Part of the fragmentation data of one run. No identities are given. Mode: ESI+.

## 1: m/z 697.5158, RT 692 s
97.068; 20
115.076; 40
117.087; 18
124.083; 12
157.122; 100
170.080; 11
187.119; 11
204.062; 8
217.132; 10
271.162; 9
277.220; 12
293.138; 11
295.213; 8
314.116; 8
325.152; 9
325.281; 8
365.189; 34
369.263; 11
382.188; 9
399.206; 12
402.185; 8
406.291; 8
419.218; 10
425.214; 99
426.212; 32
427.213; 14
451.293; 11
454.245; 10
509.138; 8
677.504; 9
694.474; 17
694.931; 11
695.169; 17
695.374; 13
695.455; 9
697.510; 11

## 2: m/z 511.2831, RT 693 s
100.039; 18
119.083; 15
126.020; 15
147.116; 15
159.078; 16
161.139; 14
164.031; 40
164.068; 15
166.049; 18
182.046; 25
209.093; 16
211.147; 14
213.162; 23
229.156; 14
239.136; 22
251.175; 22
253.193; 16
254.168; 15
279.173; 28
280.183; 17
295.203; 13
303.168; 13
311.185; 14
321.189; 13
326.180; 18
350.205; 15
392.216; 23
402.214; 20
420.213; 23
458.230; 17
475.258; 31
476.249; 22
493.271; 19
508.334; 100
509.328; 40
511.281; 21

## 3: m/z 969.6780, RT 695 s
100.077; 1
102.130; 1
103.126; 1
115.077; 1
117.090; 2
118.093; 1
119.115; 1
173.147; 1
175.129; 2
176.132; 1
182.076; 1
189.103; 1
189.989; 1
233.177; 1
291.213; 1
319.231; 1
336.102; 1
337.659; 1
359.160; 1
428.186; 1
508.268; 1
534.264; 1
577.336; 1
674.348; 1
790.218; 1
818.130; 1
911.729; 1
937.741; 1
965.599; 1
965.737; 2
966.604; 2
966.710; 1
966.772; 1
967.645; 3
969.670; 100

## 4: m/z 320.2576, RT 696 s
119.083; 7
121.093; 7
124.082; 6
127.073; 6
131.043; 4
133.073; 4
135.114; 7
137.099; 5
139.012; 4
148.120; 5
155.143; 5
159.110; 5
161.091; 6
164.980; 7
170.091; 4
179.104; 4
182.080; 4
189.065; 4
197.076; 5
199.150; 4
220.212; 8
231.870; 5
248.063; 4
255.099; 6
276.139; 4
279.159; 4
286.251; 4
287.231; 4
293.281; 4
302.173; 4
303.156; 5
318.311; 6
320.254; 100

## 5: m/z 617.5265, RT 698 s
95.085; 3
125.016; 2
164.066; 1
174.153; 2
183.122; 1
249.105; 2
305.246; 2
307.114; 1
307.314; 2
308.296; 2
318.859; 1
319.112; 2
319.224; 24
320.148; 2
320.255; 100
321.133; 2
321.185; 2
321.255; 20
322.254; 2
331.224; 10
332.232; 1
335.220; 3
341.107; 1
341.182; 2
411.022; 2
429.030; 2
433.240; 1
455.996; 2
540.003; 4
558.014; 2
613.399; 2
613.912; 2
614.420; 2
614.604; 1
615.574; 3
615.651; 2

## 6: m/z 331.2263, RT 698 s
117.065; 2
119.019; 2
129.093; 3
131.084; 3
132.090; 5
145.068; 2
146.105; 3
149.053; 4
149.130; 3
171.080; 18
172.082; 3
173.076; 2
175.107; 3
181.133; 2
187.110; 100
188.110; 10
189.117; 3
191.151; 2
199.111; 19
209.140; 3
213.125; 24
214.130; 14
225.043; 4
227.146; 13
227.180; 3
240.280; 3
241.275; 3
252.084; 2
254.249; 5
269.186; 10
275.083; 2
276.867; 3
307.759; 3
313.208; 3
329.122; 3
329.210; 5

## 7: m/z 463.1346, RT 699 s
149.044; 10
193.016; 3
207.031; 30
208.030; 6
209.026; 3
211.027; 9
223.063; 52
224.059; 11
225.042; 100
226.044; 20
227.025; 15
228.020; 6
265.011; 7
266.018; 3
266.998; 11
268.996; 4
281.050; 53
282.049; 16
283.038; 9
285.009; 10
287.005; 4
288.099; 5
289.095; 4
297.088; 5
299.062; 70
300.062; 24
301.060; 9
302.061; 3
355.066; 7
356.059; 3
359.028; 6
414.996; 9
418.178; 6
433.003; 22
433.994; 6
461.031; 10

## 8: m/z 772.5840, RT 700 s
97.061; 6
99.080; 17
115.074; 28
117.092; 9
146.093; 6
157.121; 100
158.125; 16
159.128; 7
175.124; 9
176.135; 5
191.042; 4
215.164; 47
216.166; 10
223.074; 5
227.135; 5
233.174; 9
238.965; 8
251.179; 7
253.019; 4
254.968; 6
256.978; 9
270.994; 9
273.208; 13
299.066; 4
311.154; 4
331.245; 4
343.221; 9
349.250; 7
355.060; 7
493.252; 4
555.238; 5
655.282; 4
769.185; 6
769.406; 4
770.196; 10
772.574; 41

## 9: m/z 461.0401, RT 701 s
145.028; 2
158.058; 1
159.066; 7
160.071; 1
185.044; 3
186.052; 6
211.025; 2
225.042; 1
227.021; 2
234.115; 2
260.090; 1
261.101; 2
262.109; 13
263.110; 2
281.050; 1
288.088; 17
289.093; 6
290.098; 1
292.088; 1
305.092; 4
306.098; 3
320.077; 8
321.078; 1
338.090; 8
345.971; 3
366.123; 1
387.001; 5
388.007; 1
414.993; 61
415.999; 13
416.996; 2
433.004; 100
434.008; 20
435.009; 2
461.035; 67

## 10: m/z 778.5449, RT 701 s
238.965; 1
254.962; 2
270.994; 2
355.068; 2
554.008; 3
759.561; 2
778.537; 100

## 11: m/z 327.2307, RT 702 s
95.100; 8
117.066; 7
125.056; 6
127.075; 7
133.103; 5
147.108; 6
151.080; 6
177.161; 8
179.035; 7
187.104; 6
192.092; 5
193.158; 7
197.187; 6
216.187; 6
239.147; 7
247.074; 8
254.104; 5
254.260; 7
265.248; 7
266.246; 14
268.974; 6
271.207; 5
274.032; 5
279.172; 7
279.261; 8
283.216; 5
284.161; 6
294.247; 5
307.149; 6
310.191; 8
312.314; 5
324.196; 6
325.166; 6
325.210; 45
325.267; 5
327.229; 100

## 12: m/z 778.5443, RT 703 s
256.975; 2
270.990; 2
554.007; 2
775.514; 2
778.536; 100

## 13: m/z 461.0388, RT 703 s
105.072; 8
107.089; 5
137.134; 5
154.123; 5
186.052; 13
193.018; 14
207.036; 7
209.015; 6
211.024; 16
212.233; 5
223.063; 12
225.039; 5
227.019; 16
228.022; 7
228.102; 8
234.107; 7
288.091; 18
289.084; 6
291.079; 7
299.061; 6
300.194; 4
306.095; 6
320.075; 6
338.090; 15
366.127; 6
386.996; 9
414.191; 4
414.992; 56
416.003; 14
418.190; 4
433.003; 100
433.082; 5
433.999; 10
458.345; 5
459.472; 5
461.035; 33

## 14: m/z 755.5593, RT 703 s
115.075; 34
117.090; 9
125.030; 9
157.123; 100
158.124; 28
191.145; 8
193.146; 9
207.098; 14
215.163; 15
223.060; 14
235.108; 8
291.215; 18
331.212; 8
332.139; 8
353.219; 8
361.280; 8
387.189; 9
454.320; 10
473.274; 8
495.435; 8
499.249; 8
507.242; 10
539.238; 8
563.370; 9
632.305; 15
647.451; 10
718.434; 15
721.377; 8
721.493; 10
751.442; 11
751.498; 14
752.495; 46
752.984; 37
753.364; 15
753.415; 11
753.511; 25

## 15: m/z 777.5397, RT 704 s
157.121; 1
238.968; 1
254.960; 1
256.977; 2
270.993; 1
271.995; 1
274.988; 1
355.070; 1
356.066; 1
359.024; 1
759.557; 1
774.509; 1
774.997; 1
775.512; 2
777.533; 100

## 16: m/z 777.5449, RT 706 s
133.087; 4
167.052; 3
177.112; 9
213.212; 4
223.062; 8
238.966; 8
239.964; 4
252.982; 6
254.964; 11
256.976; 14
257.247; 5
266.995; 3
268.973; 5
270.992; 7
272.979; 3
274.985; 3
285.012; 3
299.055; 9
300.065; 3
301.277; 3
355.070; 12
356.074; 6
359.025; 4
371.104; 6
445.114; 3
477.266; 3
509.260; 4
523.306; 3
759.559; 12
760.562; 10
761.547; 6
762.560; 4
774.503; 9
774.988; 8
775.520; 7
777.534; 100

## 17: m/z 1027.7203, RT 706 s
97.064; 1
101.054; 1
115.073; 1
117.089; 3
118.091; 1
157.129; 1
159.118; 1
165.043; 1
175.132; 4
233.176; 4
258.090; 1
287.156; 1
315.130; 1
349.267; 1
369.154; 1
427.244; 1
445.196; 1
499.258; 1
500.259; 1
517.267; 3
518.272; 2
525.356; 1
533.246; 1
534.265; 1
539.236; 1
736.802; 1
834.609; 1
948.168; 1
1022.760; 1
1023.767; 2
1024.132; 1
1024.753; 1
1025.427; 1
1025.638; 1
1025.695; 3
1027.716; 100

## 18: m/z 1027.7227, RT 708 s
115.071; 1
117.089; 6
123.093; 1
173.119; 1
175.133; 3
176.135; 2
233.169; 3
234.183; 1
235.187; 1
252.121; 1
291.217; 1
295.220; 1
309.225; 1
387.240; 1
450.198; 1
477.269; 1
499.239; 1
517.263; 3
518.275; 1
533.262; 1
539.236; 1
540.255; 1
541.250; 1
553.531; 1
555.257; 1
569.259; 1
618.336; 1
805.482; 1
1010.549; 1
1023.744; 2
1024.635; 1
1024.757; 3
1025.578; 1
1025.693; 4
1025.755; 3
1027.712; 100

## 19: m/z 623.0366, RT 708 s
168.001; 5
269.940; 5
287.941; 6
289.942; 7
290.927; 7
291.934; 5
292.926; 4
311.945; 5
329.959; 4
331.953; 9
333.949; 4
351.955; 6
353.956; 6
393.968; 16
395.965; 5
413.978; 15
415.972; 11
455.988; 20
457.986; 6
475.991; 22
477.990; 27
478.991; 4
540.006; 95
541.003; 9
558.015; 34
619.431; 9
620.441; 11
621.428; 5
623.031; 100

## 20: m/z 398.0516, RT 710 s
95.085; 3
121.066; 2
143.060; 2
149.021; 10
158.079; 2
179.110; 2
181.962; 4
183.959; 2
240.097; 5
247.104; 6
268.099; 2
274.971; 2
279.096; 2
287.001; 2
291.167; 3
294.724; 2
321.157; 2
326.028; 79
327.032; 15
328.026; 48
329.032; 7
336.228; 3
343.013; 3
344.017; 4
352.009; 4
354.002; 4
367.177; 2
369.948; 2
370.017; 100
371.022; 10
371.736; 2
372.014; 64
373.017; 7
396.249; 5
396.359; 2
398.050; 60

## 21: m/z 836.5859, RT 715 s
167.055; 1
225.043; 1
239.094; 1
281.052; 1
299.062; 3
312.979; 1
328.980; 1
330.996; 2
355.069; 4
356.072; 2
357.072; 2
359.021; 1
836.578; 100

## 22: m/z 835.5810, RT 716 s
149.041; 2
157.121; 1
167.055; 2
175.128; 1
221.082; 4
223.079; 1
239.093; 4
240.091; 2
281.050; 3
282.053; 1
283.047; 1
285.007; 1
299.059; 5
300.068; 1
312.988; 2
313.991; 1
328.982; 3
330.997; 4
341.014; 2
355.071; 9
356.071; 3
357.067; 2
359.026; 2
415.029; 2
416.037; 1
417.036; 1
429.089; 2
504.108; 1
565.268; 2
583.275; 3
584.274; 2
593.338; 1
833.052; 1
833.532; 1
833.646; 1
835.575; 100

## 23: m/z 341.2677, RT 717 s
98.055; 1
107.087; 1
133.102; 1
137.132; 1
156.076; 1
163.109; 1
163.161; 1
168.085; 1
172.176; 2
183.111; 1
197.116; 1
205.077; 1
209.059; 1
215.153; 1
217.080; 1
225.112; 1
226.181; 1
231.997; 1
240.131; 1
243.120; 1
254.284; 1
274.268; 1
280.263; 21
281.265; 5
285.214; 1
293.183; 1
294.166; 1
296.170; 1
297.057; 1
311.154; 1
321.312; 1
323.173; 1
339.176; 1
339.222; 2
339.288; 2
341.265; 100

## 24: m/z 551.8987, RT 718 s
117.090; 20
157.119; 3
175.131; 19
186.123; 3
195.041; 5
207.029; 7
223.063; 57
224.063; 15
225.039; 19
226.039; 4
233.173; 20
234.176; 4
266.999; 8
268.005; 4
281.051; 15
282.045; 6
285.007; 21
286.011; 7
291.209; 8
297.078; 7
297.238; 8
299.059; 39
300.068; 5
313.195; 7
331.213; 6
355.069; 100
356.068; 15
371.100; 23
371.244; 3
372.096; 5
389.256; 5
447.302; 7
505.342; 4
549.341; 4
550.311; 4
550.339; 5

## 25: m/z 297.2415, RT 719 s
105.068; 8
109.102; 10
111.083; 6
123.037; 7
123.118; 7
125.066; 6
134.103; 6
135.116; 11
147.083; 6
157.072; 6
157.114; 6
159.077; 5
159.127; 5
162.017; 7
171.109; 6
172.086; 5
186.084; 5
195.077; 6
205.159; 5
210.133; 6
228.139; 20
237.154; 5
243.125; 6
246.067; 6
250.112; 7
250.173; 6
252.191; 5
253.132; 5
254.133; 5
267.000; 6
267.167; 7
280.205; 7
280.232; 5
281.046; 10
283.037; 11
297.239; 100

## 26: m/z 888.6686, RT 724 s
97.063; 2
99.080; 12
100.080; 2
101.096; 3
115.075; 14
117.090; 10
123.117; 1
133.091; 1
157.121; 100
158.125; 11
159.131; 1
175.130; 11
215.164; 17
216.168; 4
233.174; 8
234.177; 2
251.185; 2
273.203; 9
274.205; 2
279.231; 2
291.214; 3
309.227; 3
313.274; 1
323.299; 1
331.251; 2
349.258; 2
367.270; 2
389.283; 2
551.498; 1
577.503; 3
578.516; 1
591.498; 4
592.499; 2
617.514; 2
871.632; 3
888.661; 36

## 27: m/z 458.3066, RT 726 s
97.104; 4
104.122; 3
107.086; 3
115.072; 7
132.918; 4
158.122; 4
178.096; 4
192.077; 3
200.122; 3
201.161; 3
207.176; 3
209.133; 3
232.122; 4
268.272; 3
280.258; 4
283.177; 5
286.272; 4
295.202; 5
301.220; 4
302.060; 4
304.233; 5
323.197; 11
366.099; 3
396.241; 5
398.270; 4
399.248; 3
400.311; 4
402.353; 4
455.294; 7
455.342; 3
458.302; 100

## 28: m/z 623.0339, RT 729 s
248.979; 5
289.952; 5
290.927; 7
291.934; 7
309.949; 9
321.227; 5
322.268; 37
323.278; 12
329.962; 6
331.954; 12
351.963; 6
352.943; 5
353.951; 8
371.973; 5
393.970; 24
413.979; 20
415.976; 14
455.991; 24
457.986; 9
475.995; 21
477.990; 31
478.999; 8
540.007; 96
541.008; 15
558.019; 31
619.441; 17
620.437; 16
621.387; 5
621.438; 17
623.030; 100

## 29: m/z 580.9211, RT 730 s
107.078; 13
115.076; 42
117.090; 94
118.094; 29
175.131; 100
177.141; 14
186.128; 19
233.172; 53
259.155; 18
291.221; 13
313.197; 21
322.269; 12
331.199; 17
371.237; 25
389.254; 25
411.019; 13
447.301; 20
448.285; 19
487.339; 13
523.387; 12
530.359; 13
540.252; 12
545.378; 15
563.402; 12
577.426; 15
577.698; 17
578.572; 11
579.335; 22

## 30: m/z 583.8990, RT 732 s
117.090; 9
175.134; 6
233.177; 2
282.271; 1
291.214; 2
300.297; 1
313.190; 1
371.237; 2
389.257; 4
429.277; 2
430.285; 1
447.296; 2
448.304; 3
487.318; 2
505.324; 2
545.367; 1
558.027; 1
563.383; 2
581.115; 1
581.332; 1
581.372; 2
581.417; 2
582.135; 3
582.340; 2
582.373; 1
583.895; 100

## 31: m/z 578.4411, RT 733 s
117.090; 100
163.147; 14
166.090; 10
175.131; 80
177.120; 9
186.120; 13
197.081; 14
230.160; 10
233.174; 50
291.213; 20
313.194; 18
331.210; 11
348.296; 12
349.256; 10
351.046; 10
352.070; 12
363.195; 10
371.245; 23
389.256; 18
429.278; 12
430.287; 9
487.333; 16
523.294; 10
563.378; 19
575.412; 13
575.518; 10
576.367; 19
576.410; 17
576.516; 12

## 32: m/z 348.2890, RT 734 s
102.121; 3
108.044; 2
108.067; 2
109.100; 3
145.101; 4
173.127; 4
183.099; 3
183.191; 2
204.070; 2
208.046; 2
215.124; 2
219.150; 2
219.177; 2
220.110; 2
221.090; 2
231.211; 3
242.221; 2
244.171; 2
261.127; 3
262.186; 2
274.203; 3
278.285; 5
290.174; 2
290.220; 3
290.286; 2
301.116; 2
304.290; 2
305.185; 3
306.179; 4
309.211; 2
329.300; 2
331.325; 3
346.203; 2
346.323; 3
346.353; 5
348.285; 100

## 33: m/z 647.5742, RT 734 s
111.114; 3
140.970; 4
147.118; 3
156.962; 4
158.971; 4
174.971; 4
182.050; 4
199.035; 3
225.044; 3
231.135; 3
268.984; 3
285.038; 3
307.268; 3
308.302; 3
309.275; 5
321.188; 3
321.236; 9
322.275; 27
323.148; 6
326.305; 25
337.226; 3
348.287; 100
349.286; 15
350.279; 6
351.060; 4
391.184; 3
395.261; 6
579.445; 3
593.341; 5
594.334; 4
595.325; 3
596.336; 3
645.366; 14
645.426; 3
645.455; 5
645.894; 3

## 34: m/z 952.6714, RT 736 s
117.090; 1
157.124; 1
949.713; 2
950.702; 1
952.663; 100

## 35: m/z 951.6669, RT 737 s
117.088; 1
157.120; 3
215.164; 1
216.163; 1
233.176; 1
947.715; 1
948.601; 1
948.734; 1
949.416; 1
949.723; 1
951.660; 100

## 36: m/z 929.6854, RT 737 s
115.075; 15
117.090; 11
121.102; 9
123.117; 10
157.122; 100
158.124; 17
175.129; 11
215.158; 23
223.060; 15
233.177; 14
239.233; 11
251.186; 13
281.053; 10
313.269; 13
339.292; 15
355.072; 14
356.072; 10
357.072; 11
373.104; 9
629.493; 12
630.480; 10
655.512; 10
887.552; 18
888.567; 24
893.718; 22
894.717; 13
895.735; 25
897.753; 31
898.758; 13
925.690; 12
925.784; 25
926.749; 12
926.786; 12
927.606; 15
927.752; 31
928.120; 9

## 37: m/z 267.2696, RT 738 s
97.058; 6
98.056; 10
109.108; 10
110.051; 7
123.115; 11
124.076; 7
126.088; 6
136.061; 7
140.107; 29
142.119; 6
147.102; 8
150.126; 6
151.145; 8
155.078; 8
157.107; 5
167.116; 11
168.101; 15
179.117; 7
185.159; 8
193.127; 6
202.138; 6
207.149; 28
207.179; 6
210.078; 8
212.211; 6
224.127; 14
225.060; 8
225.158; 100
226.168; 6
227.147; 9
234.232; 8
241.074; 7
249.258; 13
265.179; 9

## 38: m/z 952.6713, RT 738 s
117.090; 1
157.119; 3
173.118; 1
591.515; 1
914.749; 1
948.706; 1
949.407; 1
949.487; 1
949.716; 2
950.404; 1
950.689; 1
950.727; 1
952.662; 100

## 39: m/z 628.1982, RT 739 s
129.091; 5
147.065; 4
197.082; 6
207.030; 11
209.018; 5
223.061; 39
224.060; 13
225.044; 34
226.043; 9
266.998; 19
267.999; 8
268.985; 5
281.052; 18
283.048; 8
285.008; 38
286.007; 10
287.007; 11
299.061; 58
300.063; 11
301.058; 11
333.200; 7
341.014; 27
355.068; 100
356.069; 52
357.065; 28
359.031; 13
360.023; 6
361.027; 4
371.106; 14
372.100; 8
373.091; 5
429.088; 8
430.089; 5
625.284; 6
625.410; 6
626.390; 4

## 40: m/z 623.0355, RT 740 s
125.993; 4
245.937; 5
248.977; 5
269.939; 8
287.948; 6
289.945; 11
291.935; 4
292.919; 4
309.953; 5
311.944; 5
331.949; 9
332.938; 4
349.963; 6
351.962; 11
353.956; 6
371.961; 4
373.968; 6
393.968; 19
395.970; 6
411.985; 4
413.976; 8
414.974; 6
415.970; 14
455.988; 23
457.986; 9
475.994; 20
477.988; 40
478.986; 4
540.008; 84
541.009; 14
558.018; 36
559.018; 5
620.392; 5
621.370; 5
621.445; 8
623.032; 100

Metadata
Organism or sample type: Pseudoalteromonas sp. with Staphylococcus aureus
Mass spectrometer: maXis
Study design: Six Pseudoalteromonas strains from octocorals were genome-sequenced and mined for biosynthetic gene clusters. Crude extracts from monocultures and from antimicrobial interactions with pathogens (S. aureus, E. coli, C. albicans, A. fumigatus) were analysed by LC-MS/MS molecular networking.
Extract: ethyl acetate
Medium: M1 agar
Treatment: co-culture with Staphylococcus aureus
Strain: CO348
Data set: Pseudoalteromonas sp. genome mining.
Keywords: Pseudoalteromonas PKS NRPS
MassIVE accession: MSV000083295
